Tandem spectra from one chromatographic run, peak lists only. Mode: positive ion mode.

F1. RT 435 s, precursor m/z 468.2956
mz = [57.0705,74.0971,87.9753,154.1703,284.2902,303.3394,403.0380,434.9580];
intensity = [11,100,3,2,3,3,3,3];

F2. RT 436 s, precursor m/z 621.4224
mz = [74.0970,102.0890,124.8976,130.8644,147.1852,183.1623,185.1596,549.3836];
intensity = [100,2,2,2,8,34,12,3];

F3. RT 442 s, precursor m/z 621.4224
mz = [62.9349,74.0970,129.1008,147.1857,183.1623,185.1595,339.8580];
intensity = [2,100,3,9,47,10,2];

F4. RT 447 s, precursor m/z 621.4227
mz = [57.0705,74.0970,75.1001,77.0378,133.9790,133.9903,147.1858,183.1621,185.1593,236.8644,264.0506,303.3449,321.6982,347.9449,463.0938];
intensity = [2,100,2,2,2,3,9,47,8,2,2,3,2,2,2];

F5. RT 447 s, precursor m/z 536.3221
mz = [57.0706,74.0970,89.9058,128.8525,219.1940,296.8630,303.3336,524.7244];
intensity = [11,100,3,3,12,3,4,3];

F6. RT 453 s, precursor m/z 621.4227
mz = [57.0707,72.9067,74.0970,75.1001,147.1856,181.8216,183.1623,185.1591,222.9831,388.1312,565.0577];
intensity = [2,2,100,2,7,2,38,11,5,2,2];

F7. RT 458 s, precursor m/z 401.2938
mz = [57.0707,69.0706,74.0970,79.0548,107.0852,147.1853,157.1016,163.1126,171.1164,183.1629,303.3239,310.0714,321.3293];
intensity = [3,3,100,2,3,3,3,2,2,10,4,2,2];

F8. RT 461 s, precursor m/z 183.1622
mz = [56.9429,57.0706,72.9377,74.0970,90.9481,97.9692,98.9846,102.9484,113.9639,123.1166,131.9743,132.9590,141.9586,148.9771,154.9900,155.9747,159.9692,177.9562];
intensity = [15,8,24,58,12,12,13,5,100,6,52,7,16,4,5,19,27,9];

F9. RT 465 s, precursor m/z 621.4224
mz = [68.1016,74.0971,75.1004,147.1853,183.1624,185.1597,222.8535,231.1885,248.9840,389.1033];
intensity = [2,100,3,11,43,8,5,2,2,2];

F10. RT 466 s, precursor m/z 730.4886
mz = [57.0707,74.0970,89.0916,147.1860,183.1622,185.1593,234.1751,292.2290,294.2256,303.3174];
intensity = [3,100,2,13,82,16,2,4,3,4];

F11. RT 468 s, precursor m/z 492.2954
mz = [57.0705,62.0565,71.9445,73.0021,74.0970,162.0426,217.7764,217.8030,244.0325,259.8636,303.3354,379.2804];
intensity = [11,3,3,3,100,3,12,9,3,3,5,3];

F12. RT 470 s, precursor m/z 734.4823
mz = [57.0705,74.0971,147.1854,183.1623,185.1596,303.3341];
intensity = [5,100,9,52,42,9];

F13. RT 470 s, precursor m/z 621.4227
mz = [57.0707,74.0970,103.0393,147.1850,183.1623,185.1589,221.9449,298.2014,494.8965];
intensity = [2,100,2,9,49,13,5,2,2];

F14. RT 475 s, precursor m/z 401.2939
mz = [57.0706,74.0970,105.0703,107.0859,147.1856,149.0962,159.8749,183.1628,221.7494];
intensity = [4,100,2,3,3,2,2,10,6];

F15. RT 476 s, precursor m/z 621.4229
mz = [74.0970,144.1021,147.1859,161.1432,183.1622,185.1596,188.2314,303.3304,615.1859];
intensity = [100,2,9,2,42,10,2,4,2];

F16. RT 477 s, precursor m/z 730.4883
mz = [57.0706,74.0971,120.1072,147.1859,159.9284,183.1624,185.1588,292.2266,294.2251,299.6718,303.3230,338.9732];
intensity = [2,100,2,12,2,87,13,4,3,2,3,2];

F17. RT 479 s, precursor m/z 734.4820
mz = [74.0970,147.1850,183.1623,184.1658,185.1587,639.8372];
intensity = [100,12,44,5,40,5];

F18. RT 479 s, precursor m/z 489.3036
mz = [74.0970,75.1001,83.0492,489.3029];
intensity = [30,7,4,100];

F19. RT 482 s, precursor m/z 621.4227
mz = [74.0970,147.1855,154.1974,183.1625,185.1597,220.9338,599.2698];
intensity = [100,9,2,46,11,2,2];

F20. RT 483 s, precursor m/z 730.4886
mz = [57.0707,70.0506,74.0971,80.9442,147.1859,183.1624,185.1591,217.7446,292.2269,303.3348,400.9532,548.8724];
intensity = [4,2,100,2,13,80,14,7,2,3,2,2];

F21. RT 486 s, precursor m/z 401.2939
mz = [57.0703,74.0970,82.0067,109.1005,123.0804,133.1005,147.1848,151.1115,154.1499,173.0964,183.1622,207.1179,219.8746,297.1662,303.3382,326.1621,355.2104];
intensity = [3,100,2,2,2,2,3,2,2,2,12,2,7,2,2,2,10];

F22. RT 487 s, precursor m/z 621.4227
mz = [61.9214,74.0970,98.0001,116.0768,147.1860,183.1623,185.1587,303.3250];
intensity = [2,100,2,2,8,50,12,4];

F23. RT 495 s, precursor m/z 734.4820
mz = [74.0970,101.8600,147.1854,151.8839,183.1623,185.1592,224.2615,644.6898];
intensity = [100,4,9,4,51,40,10,4];

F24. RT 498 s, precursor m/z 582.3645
mz = [57.0705,57.2212,74.0970,100.7961,217.5647,217.5908];
intensity = [12,3,100,3,9,16];

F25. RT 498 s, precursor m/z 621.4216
mz = [57.0706,67.0126,69.0449,74.0970,147.1856,157.1426,183.1623,185.1598,217.1320,303.3212,380.1876,621.4183];
intensity = [2,2,2,100,9,2,43,10,17,4,2,60];

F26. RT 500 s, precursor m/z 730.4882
mz = [74.0970,146.8502,147.1852,183.1622,185.1592,292.2267,403.2895,551.9031];
intensity = [100,2,12,77,14,4,2,2];

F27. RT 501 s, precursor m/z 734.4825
mz = [62.0946,74.0970,75.1001,147.1850,175.0639,183.1624,185.1595,222.9636,699.9772];
intensity = [4,100,5,9,4,42,40,8,5];

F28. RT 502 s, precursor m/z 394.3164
mz = [51.0084,57.0704,62.9776,73.0856,74.0971,98.9683,291.9172,303.3404];
intensity = [4,9,4,5,100,5,4,4];

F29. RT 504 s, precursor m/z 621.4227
mz = [57.0706,74.0970,125.1178,147.1854,183.1622,185.1593,238.8886,311.9016,621.4184];
intensity = [3,100,2,8,44,14,2,2,8];

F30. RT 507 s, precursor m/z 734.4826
mz = [59.0514,74.0970,147.1858,164.0633,183.1625,185.1592,377.3842];
intensity = [4,100,10,3,43,41,4];

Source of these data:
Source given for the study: environmental samples
Mass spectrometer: Q Exactive
Material: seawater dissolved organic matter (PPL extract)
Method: LC-MS/MS positive mode, Q Exactive
Setting: shipboard incubation experiment
Study: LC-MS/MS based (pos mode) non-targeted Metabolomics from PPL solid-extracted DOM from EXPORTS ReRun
